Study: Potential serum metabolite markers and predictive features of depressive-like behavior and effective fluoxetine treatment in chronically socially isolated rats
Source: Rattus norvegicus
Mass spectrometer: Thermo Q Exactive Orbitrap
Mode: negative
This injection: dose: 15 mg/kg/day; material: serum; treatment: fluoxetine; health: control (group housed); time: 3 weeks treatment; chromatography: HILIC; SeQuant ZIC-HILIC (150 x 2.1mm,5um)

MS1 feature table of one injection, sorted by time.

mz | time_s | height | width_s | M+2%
131.0880 | 988 | 1.5e5 | 10 | -
209.0816 | 988 | 8.7e4 | 16 | -
173.0453 | 988 | 8.3e4 | 16 | -
173.1176 | 988 | 7.9e4 | 13 | -
131.0773 | 988 | 6.1e4 | 13 | -
584.3236 | 988 | 5.7e4 | 16 | -
383.1927 | 988 | 4.9e4 | 13 | -
285.1179 | 988 | 4.8e4 | 26 | -
236.1002 | 988 | 4.1e4 | 13 | -
211.0787 | 988 | 4.0e4 | 13 | -
415.2036 | 988 | 3.0e4 | 13 | -
131.0922 | 988 | 2.9e4 | 13 | -
751.4539 | 988 | 2.6e4 | 13 | -
230.9969 | 988 | 2.5e4 | 26 | -
303.0624 | 988 | 2.1e4 | 16 | -
328.1732 | 988 | 1.8e4 | 13 | -
159.1037 | 988 | 1.7e4 | 79 | -
129.0400 | 988 | 1.2e4 | 39 | -
521.3270 | 991 | 5.7e5 | 13 | -
263.1359 | 991 | 2.9e5 | 13 | -
357.2244 | 991 | 1.9e5 | 13 | -
695.4398 | 991 | 1.8e5 | 13 | -
182.1100 | 991 | 1.6e5 | 13 | -
577.3415 | 991 | 1.5e5 | 13 | -
273.0291 | 991 | 1.2e5 | 16 | -
437.2477 | 991 | 1.1e5 | 13 | -
114.0574 | 991 | 9.1e4 | 16 | -
229.1184 | 991 | 7.8e4 | 13 | -
531.3358 | 991 | 7.8e4 | 13 | -
165.0900 | 991 | 6.2e4 | 13 | -
447.1406 | 991 | 5.0e4 | 13 | -
251.1000 | 991 | 4.5e4 | 13 | -
557.3044 | 991 | 3.9e4 | 16 | -
257.0657 | 991 | 2.8e4 | 13 | -
287.0847 | 991 | 2.7e4 | 13 | -
589.3144 | 991 | 2.7e4 | 13 | -
136.0415 | 991 | 1.9e4 | 300 | -
220.1081 | 991 | 1.8e4 | 13 | -
194.1038 | 991 | 1.8e4 | 23 | -
185.1190 | 991 | 1.5e4 | 132 | -
233.1548 | 991 | 1.3e4 | 85 | -
233.0602 | 991 | 1.1e4 | 20 | -
128.0730 | 991 | 9.1e3 | 73 | -
89.0280 | 994 | 3.0e5 | 39 | -
342.1892 | 994 | 8.7e4 | 13 | -
138.0320 | 994 | 3.2e4 | 300 | -
171.9479 | 994 | 2.3e4 | 36 | -
145.0881 | 994 | 2.2e4 | 20 | -
100.0050 | 994 | 2.2e4 | 132 | -
258.0819 | 994 | 1.5e4 | 23 | -
159.0307 | 994 | 1.3e4 | 52 | -
139.0525 | 994 | 1.2e4 | 29 | -
77.0156 | 994 | 1.2e4 | 49 | -
169.0877 | 994 | 8.8e3 | 29 | -
189.1252 | 997 | 5.2e5 | 13 | -
75.0090 | 997 | 4.3e5 | 26 | -
202.1204 | 997 | 3.5e5 | 13 | -
101.0254 | 997 | 3.1e5 | 23 | -
236.0655 | 997 | 1.4e5 | 16 | -
280.0913 | 997 | 6.5e4 | 13 | -
151.0523 | 997 | 4.3e4 | 13 | -
314.0081 | 997 | 3.4e4 | 13 | -
157.0879 | 997 | 1.4e4 | 23 | -
267.0720 | 997 | 1.4e4 | 13 | -
253.0555 | 1001 | 8.5e4 | 13 | -
335.1571 | 1001 | 4.7e4 | 26 | -
89.0352 | 1001 | 3.8e4 | 16 | -
185.0129 | 1001 | 2.9e4 | 36 | -
132.8691 | 1004 | 2.2e5 | 26 | -
174.0028 | 1004 | 1.7e5 | 16 | -
155.8753 | 1004 | 7.4e4 | 13 | -
112.0055 | 1004 | 1.1e4 | 132 | -
219.1354 | 1007 | 1.5e5 | 13 | -
259.1409 | 1007 | 2.7e4 | 13 | -
239.0402 | 1007 | 1.1e4 | 26 | -
121.0723 | 1007 | 1.0e4 | 36 | -
164.0363 | 1007 | 8.6e3 | 50 | -
277.1403 | 1011 | 1.2e5 | 20 | -
289.0331 | 1011 | 3.6e4 | 16 | -
196.0550 | 1011 | 2.5e4 | 20 | -
290.0312 | 1011 | 2.0e4 | 13 | -
559.2163 | 1011 | 1.9e4 | 13 | -
342.0877 | 1011 | 1.7e4 | 17 | -
157.0516 | 1011 | 1.3e4 | 69 | -
164.9484 | 1011 | 1.1e4 | 43 | -
126.9372 | 1014 | 5.0e5 | 36 | -
291.0284 | 1014 | 4.3e5 | 16 | -
129.0571 | 1014 | 3.6e5 | 50 | -
213.0863 | 1014 | 3.3e5 | 13 | -
135.0312 | 1014 | 2.9e5 | 26 | -
153.1135 | 1014 | 2.5e5 | 13 | -
391.1285 | 1014 | 2.2e5 | 13 | 10
332.0317 | 1014 | 1.3e5 | 16 | -
115.0414 | 1014 | 1.1e5 | 786 | -
293.1758 | 1014 | 1.0e5 | 23 | -
147.0310 | 1014 | 9.4e4 | 20 | -
291.2037 | 1014 | 9.3e4 | 13 | -
432.1315 | 1014 | 9.1e4 | 13 | -
102.9579 | 1014 | 8.5e4 | 191 | -
280.9996 | 1014 | 8.3e4 | 16 | -
313.1857 | 1014 | 8.0e4 | 13 | -
146.0965 | 1014 | 6.8e4 | 13 | -
140.9873 | 1014 | 6.2e4 | 86 | -
191.1046 | 1014 | 5.9e4 | 13 | -
232.1305 | 1014 | 5.4e4 | 13 | -
281.0729 | 1014 | 5.2e4 | 16 | -
230.0760 | 1014 | 5.1e4 | 16 | -
131.0362 | 1014 | 5.1e4 | 346 | -
241.0864 | 1014 | 5.0e4 | 13 | -
532.2316 | 1014 | 3.9e4 | 13 | -
325.1616 | 1014 | 3.7e4 | 13 | -
459.1158 | 1014 | 3.3e4 | 16 | -
275.0559 | 1014 | 3.3e4 | 13 | -
381.0995 | 1014 | 2.9e4 | 13 | -
247.1301 | 1014 | 2.8e4 | 23 | -
259.0783 | 1014 | 2.5e4 | 13 | -
245.0229 | 1014 | 2.3e4 | 13 | -
359.0161 | 1014 | 2.2e4 | 20 | -
286.0262 | 1014 | 2.2e4 | 13 | -
282.9964 | 1014 | 2.1e4 | 13 | -
201.0339 | 1014 | 1.7e4 | 13 | -
270.9707 | 1014 | 1.7e4 | 16 | -
316.1148 | 1014 | 1.7e4 | 49 | -
187.1096 | 1014 | 1.4e4 | 23 | -
272.9679 | 1014 | 1.4e4 | 20 | -
221.1550 | 1014 | 1.2e4 | 33 | -
261.1454 | 1014 | 1.1e4 | 20 | -
319.0634 | 1014 | 1.1e4 | 16 | -
166.0519 | 1014 | 1.1e4 | 53 | -
173.0940 | 1014 | 1.1e4 | 36 | -
139.0048 | 1014 | 1.1e4 | 175 | -
61.9883 | 1017 | 4.0e5 | 36 | -
129.9770 | 1017 | 1.3e5 | 23 | -
149.0465 | 1017 | 9.9e4 | 89 | -
71.0139 | 1017 | 9.8e4 | 33 | -
89.0027 | 1017 | 7.1e4 | 82 | -
172.9586 | 1017 | 6.9e4 | 23 | -
244.1666 | 1017 | 6.0e4 | 13 | -
217.1198 | 1017 | 3.4e4 | 20 | -
218.9638 | 1017 | 3.0e4 | 23 | -
148.9922 | 1017 | 2.5e4 | 109 | -
203.0575 | 1017 | 2.5e4 | 16 | -
154.9485 | 1017 | 2.4e4 | 26 | -
363.1773 | 1017 | 1.8e4 | 26 | -
236.1058 | 1017 | 1.7e4 | 23 | -
242.1148 | 1017 | 1.2e4 | 26 | -
158.0469 | 1017 | 1.0e4 | 86 | -
234.9947 | 1017 | 1.0e4 | 16 | -
123.0101 | 1017 | 8.7e3 | 158 | -
108.0468 | 1017 | 8.6e3 | 168 | -
89.0481 | 1020 | 4.6e4 | 17 | -
104.9550 | 1020 | 2.5e4 | 83 | -
257.1120 | 1020 | 2.1e4 | 30 | -
375.1381 | 1020 | 1.9e4 | 17 | -
127.0049 | 1020 | 1.2e4 | 17 | -
208.9351 | 1020 | 1.2e4 | 40 | -
89.0071 | 1024 | 1.6e4 | 36 | -
230.1514 | 1024 | 1.4e4 | 17 | -
335.0544 | 1024 | 9.6e3 | 20 | -
99.9267 | 1024 | 9.3e3 | 63 | -
262.9895 | 1027 | 2.4e4 | 13 | -
229.9526 | 1027 | 2.3e4 | 36 | -
171.9874 | 1027 | 1.8e4 | 40 | -
229.9374 | 1027 | 1.5e4 | 56 | -
202.0422 | 1027 | 1.4e4 | 56 | -
187.0088 | 1027 | 1.3e4 | 46 | -
154.9973 | 1027 | 1.1e4 | 76 | -
267.0721 | 1027 | 1.1e4 | 50 | -
173.9634 | 1027 | 8.6e3 | 33 | -
580.7800 | 1027 | 8.5e3 | 30 | -
239.1153 | 1030 | 5.1e5 | 16 | -
202.1205 | 1030 | 1.0e5 | 13 | -
185.0131 | 1030 | 3.6e4 | 36 | -
324.0923 | 1030 | 3.4e4 | 16 | -
220.0079 | 1030 | 1.4e4 | 33 | -
85.0299 | 1030 | 1.1e4 | 53 | -
152.0364 | 1030 | 1.0e4 | 185 | -
119.0556 | 1030 | 9.8e3 | 158 | -
98.9079 | 1030 | 9.3e3 | 16 | -
89.0339 | 1034 | 4.0e4 | 20 | -
129.0206 | 1034 | 3.1e4 | 66 | -
112.9911 | 1034 | 1.6e4 | 33 | -
256.9554 | 1034 | 9.0e3 | 13 | -
75.0090 | 1037 | 4.0e5 | 36 | -
101.0254 | 1037 | 3.9e5 | 33 | -
233.1509 | 1037 | 2.7e5 | 13 | -
157.0128 | 1037 | 2.6e5 | 208 | -
277.0127 | 1037 | 2.6e5 | 13 | 4
91.0293 | 1037 | 2.5e5 | 13 | -
135.0312 | 1037 | 2.5e5 | 23 | -
199.0707 | 1037 | 1.1e5 | 13 | -
318.0160 | 1037 | 8.6e4 | 13 | -
363.0974 | 1037 | 8.0e4 | 13 | -
221.0127 | 1037 | 7.9e4 | 66 | -
180.9740 | 1037 | 7.2e4 | 191 | -
89.0029 | 1037 | 5.8e4 | 20 | -
89.0154 | 1037 | 4.6e4 | 20 | -
216.0606 | 1037 | 4.2e4 | 13 | -
251.0774 | 1037 | 4.1e4 | 30 | -
266.9840 | 1037 | 3.7e4 | 13 | -
173.1305 | 1037 | 3.5e4 | 10 | -
91.0030 | 1037 | 3.3e4 | 86 | -
187.9426 | 1037 | 2.6e4 | 165 | -
243.0964 | 1037 | 2.4e4 | 13 | -
144.0314 | 1037 | 1.9e4 | 46 | -
345.0003 | 1037 | 1.7e4 | 16 | -
186.0463 | 1037 | 1.7e4 | 46 | -
272.0105 | 1037 | 1.6e4 | 13 | -
321.0386 | 1037 | 1.4e4 | 13 | -
114.9354 | 1037 | 1.1e4 | 132 | -
196.9212 | 1037 | 1.1e4 | 43 | -
269.0878 | 1040 | 1.3e5 | 60 | -
187.0427 | 1040 | 6.7e4 | 33 | -
211.9141 | 1040 | 3.4e4 | 198 | -
213.9112 | 1040 | 2.7e4 | 76 | -
115.0162 | 1040 | 2.7e4 | 535 | -
117.9300 | 1040 | 1.9e4 | 86 | -
127.0413 | 1040 | 1.6e4 | 350 | -
129.0319 | 1040 | 1.2e4 | 106 | -
201.0388 | 1044 | 1.9e5 | 152 | -
89.0368 | 1047 | 2.5e4 | 13 | -
186.9237 | 1047 | 1.1e4 | 89 | -
379.0494 | 1047 | 1.0e4 | 23 | -
210.0706 | 1047 | 1.0e4 | 36 | -
139.0161 | 1047 | 8.7e3 | 106 | -
75.0090 | 1050 | 3.7e5 | 13 | -
129.0570 | 1050 | 3.5e5 | 43 | -
174.0028 | 1050 | 2.7e5 | 175 | -
91.0294 | 1050 | 2.2e5 | 17 | -
211.0842 | 1050 | 3.1e4 | 13 | -
243.9681 | 1050 | 3.1e4 | 175 | -
224.0781 | 1050 | 2.2e4 | 63 | -
238.9499 | 1050 | 1.8e4 | 40 | -
204.0486 | 1050 | 1.2e4 | 162 | -
360.9741 | 1050 | 1.1e4 | 40 | -
89.0159 | 1054 | 4.4e4 | 23 | -
177.0130 | 1054 | 1.1e4 | 89 | -
96.9704 | 1057 | 4.7e4 | 383 | -
158.8477 | 1060 | 1.0e4 | 37 | -
221.0307 | 1060 | 8.9e3 | 142 | -
103.9212 | 1060 | 8.7e3 | 33 | -
101.0254 | 1063 | 3.7e5 | 69 | -
89.0226 | 1063 | 2.9e5 | 76 | -
161.0942 | 1063 | 2.2e5 | 13 | -
86.0002 | 1063 | 1.4e5 | 27 | -
197.9638 | 1063 | 3.2e4 | 506 | -
68.9958 | 1063 | 1.4e4 | 86 | -
77.0153 | 1063 | 1.2e4 | 20 | -
89.0163 | 1067 | 4.0e4 | 66 | -
171.9479 | 1067 | 2.3e4 | 152 | -
217.0302 | 1067 | 1.6e4 | 56 | -
61.9883 | 1070 | 4.8e5 | 50 | -
146.9398 | 1070 | 3.2e5 | 274 | -
89.0030 | 1070 | 6.2e4 | 27 | -
145.0518 | 1070 | 4.8e4 | 687 | -
215.0335 | 1070 | 4.6e4 | 60 | -
82.9465 | 1070 | 2.5e4 | 565 | -
293.0490 | 1070 | 1.3e4 | 56 | -
308.9963 | 1070 | 9.7e3 | 73 | -
78.9594 | 1070 | 9.5e3 | 191 | -
89.0473 | 1073 | 6.5e4 | 17 | -
89.0343 | 1073 | 4.0e4 | 33 | -
89.0414 | 1073 | 2.0e4 | 53 | -
89.0068 | 1073 | 1.7e4 | 23 | -
77.0157 | 1073 | 1.5e4 | 49 | -
240.9469 | 1073 | 1.4e4 | 83 | -
340.9601 | 1073 | 1.3e4 | 50 | -
342.9572 | 1073 | 1.3e4 | 50 | -
100.9345 | 1073 | 1.0e4 | 195 | -
121.0723 | 1073 | 9.6e3 | 33 | -
75.0090 | 1077 | 3.6e5 | 17 | -
293.1355 | 1077 | 6.2e4 | 20 | -
118.9054 | 1080 | 2.1e5 | 69 | -
242.0521 | 1080 | 3.8e4 | 50 | -
269.0254 | 1080 | 1.3e4 | 79 | -
306.9993 | 1083 | 1.4e4 | 89 | -
187.1096 | 1087 | 1.3e5 | 13 | -
375.1384 | 1087 | 1.2e5 | 13 | -
230.1261 | 1087 | 3.4e4 | 16 | -
407.0755 | 1087 | 2.4e4 | 13 | -
419.1648 | 1087 | 2.0e4 | 13 | -
365.1096 | 1087 | 1.7e4 | 20 | -
392.1291 | 1087 | 1.5e4 | 20 | -
487.1522 | 1087 | 1.4e4 | 23 | -
116.9085 | 1090 | 2.1e5 | 16 | -
443.1257 | 1090 | 2.9e4 | 13 | -
101.9820 | 1090 | 1.3e4 | 251 | -
103.9529 | 1093 | 1.2e4 | 314 | -
132.8691 | 1097 | 4.8e5 | 76 | -
75.0090 | 1097 | 4.0e5 | 50 | -
224.0417 | 1097 | 8.9e3 | 99 | -
129.0570 | 1100 | 3.4e5 | 59 | -
118.9054 | 1100 | 2.3e5 | 20 | -
155.8753 | 1100 | 1.5e5 | 185 | -
86.0002 | 1100 | 1.5e5 | 46 | -
89.0475 | 1100 | 5.9e4 | 33 | -
170.8342 | 1100 | 3.0e4 | 36 | -
168.8372 | 1100 | 1.9e4 | 33 | -
172.8309 | 1100 | 1.6e4 | 43 | -
238.9320 | 1100 | 1.2e4 | 119 | -
120.9025 | 1103 | 7.6e4 | 96 | -
274.1521 | 1103 | 1.4e4 | 26 | -
246.1461 | 1106 | 2.6e4 | 13 | -
89.0445 | 1106 | 1.8e4 | 23 | -
202.1205 | 1110 | 1.6e4 | 16 | -
89.0077 | 1110 | 1.6e4 | 96 | -
292.9866 | 1110 | 1.5e4 | 175 | -
128.9345 | 1116 | 2.6e5 | 33 | -
180.8796 | 1120 | 1.3e4 | 155 | -
233.1550 | 1120 | 9.6e3 | 102 | -
116.9085 | 1123 | 2.6e5 | 36 | -
118.9054 | 1123 | 2.6e5 | 16 | -
71.0139 | 1123 | 8.4e4 | 16 | -
77.0154 | 1123 | 1.1e4 | 23 | -
173.1191 | 1123 | 9.1e3 | 165 | -
185.8461 | 1126 | 1.4e4 | 53 | -
175.0062 | 1126 | 9.7e3 | 145 | -
89.0225 | 1130 | 3.0e5 | 56 | -
86.0002 | 1130 | 1.3e5 | 20 | -
112.9829 | 1130 | 1.7e4 | 304 | -
324.9239 | 1130 | 1.5e4 | 128 | -
89.0469 | 1133 | 6.0e4 | 13 | -
138.8614 | 1133 | 2.6e4 | 526 | -
126.9372 | 1136 | 5.2e5 | 82 | -
61.9883 | 1136 | 4.5e5 | 89 | -
136.8644 | 1136 | 1.6e5 | 559 | -
72.9932 | 1136 | 3.7e4 | 423 | -
73.0297 | 1136 | 2.0e4 | 337 | -
232.1305 | 1136 | 1.4e4 | 13 | -
286.9697 | 1136 | 9.5e3 | 49 | -
146.0259 | 1136 | 8.9e3 | 234 | -
128.9343 | 1139 | 3.5e5 | 109 | -
160.8979 | 1139 | 3.8e4 | 330 | -
245.9475 | 1139 | 9.6e3 | 79 | -
214.8806 | 1139 | 8.7e3 | 99 | -
129.9609 | 1139 | 8.5e3 | 155 | -
132.8691 | 1143 | 5.0e5 | 30 | -
101.0255 | 1143 | 2.9e5 | 36 | -
116.9085 | 1143 | 2.8e5 | 33 | -
118.9054 | 1143 | 2.7e5 | 26 | -
71.0139 | 1143 | 9.1e4 | 106 | -
120.9025 | 1143 | 8.9e4 | 235 | -
92.9286 | 1143 | 4.1e4 | 277 | -
248.9606 | 1143 | 3.8e4 | 314 | -
94.9257 | 1143 | 2.9e4 | 152 | -
316.9477 | 1143 | 2.8e4 | 152 | -
68.9958 | 1143 | 1.5e4 | 102 | -
164.8919 | 1143 | 1.4e4 | 115 | -
162.0207 | 1143 | 1.0e4 | 105 | -
360.9742 | 1143 | 9.0e3 | 72 | -
117.0571 | 1146 | 1.2e5 | 320 | -
146.9842 | 1146 | 5.4e4 | 175 | -
114.9912 | 1146 | 1.9e4 | 254 | -
148.9810 | 1146 | 1.9e4 | 165 | -
149.0254 | 1146 | 1.7e4 | 287 | -
82.0303 | 1146 | 1.6e4 | 380 | -
300.9627 | 1146 | 9.8e3 | 102 | -
169.0879 | 1146 | 8.7e3 | 79 | -
199.0232 | 1146 | 8.4e3 | 63 | -
224.9998 | 1149 | 3.5e4 | 182 | -
273.1566 | 1149 | 2.0e4 | 20 | -
89.0424 | 1149 | 1.7e4 | 56 | -
170.9452 | 1149 | 1.3e4 | 191 | -
77.0157 | 1149 | 1.3e4 | 49 | -
164.0478 | 1149 | 8.3e3 | 26 | -
89.0349 | 1156 | 3.5e4 | 39 | -
94.0395 | 1159 | 1.1e4 | 579 | -
89.0474 | 1162 | 6.3e4 | 36 | -
230.1262 | 1166 | 1.3e4 | 13 | -
337.0130 | 1166 | 1.2e4 | 109 | -
368.9498 | 1166 | 8.8e3 | 56 | -
95.0258 | 1172 | 1.4e4 | 502 | -
202.1204 | 1172 | 9.6e3 | 13 | -
115.9221 | 1172 | 8.6e3 | 152 | -
89.0481 | 1179 | 4.7e4 | 16 | -
89.0224 | 1182 | 3.0e5 | 79 | -
118.9054 | 1182 | 2.4e5 | 69 | -
112.9911 | 1182 | 1.4e4 | 66 | -
306.9192 | 1182 | 1.1e4 | 142 | -
129.0571 | 1185 | 3.5e5 | 112 | -
122.8996 | 1185 | 1.1e4 | 128 | -
101.0254 | 1189 | 2.5e5 | 23 | -
178.9784 | 1189 | 1.6e4 | 410 | -
89.0467 | 1199 | 4.3e4 | 23 | -
108.0468 | 1199 | 1.0e4 | 136 | -
247.8717 | 1199 | 8.6e3 | 284 | -
86.0002 | 1202 | 1.4e5 | 119 | -
89.0154 | 1202 | 4.1e4 | 53 | -
263.0084 | 1202 | 3.5e4 | 63 | -
354.9571 | 1202 | 1.7e4 | 69 | -
118.0605 | 1202 | 1.0e4 | 39 | -
119.0264 | 1202 | 9.1e3 | 224 | -
146.9624 | 1205 | 4.6e5 | 33 | 1
132.8691 | 1205 | 4.5e5 | 63 | -
218.9827 | 1205 | 2.4e5 | 43 | -
178.9498 | 1205 | 9.7e4 | 33 | -
188.9725 | 1205 | 9.1e4 | 36 | -
242.9435 | 1205 | 8.1e4 | 36 | -
320.8863 | 1205 | 4.9e4 | 43 | -
286.9696 | 1205 | 4.7e4 | 56 | -
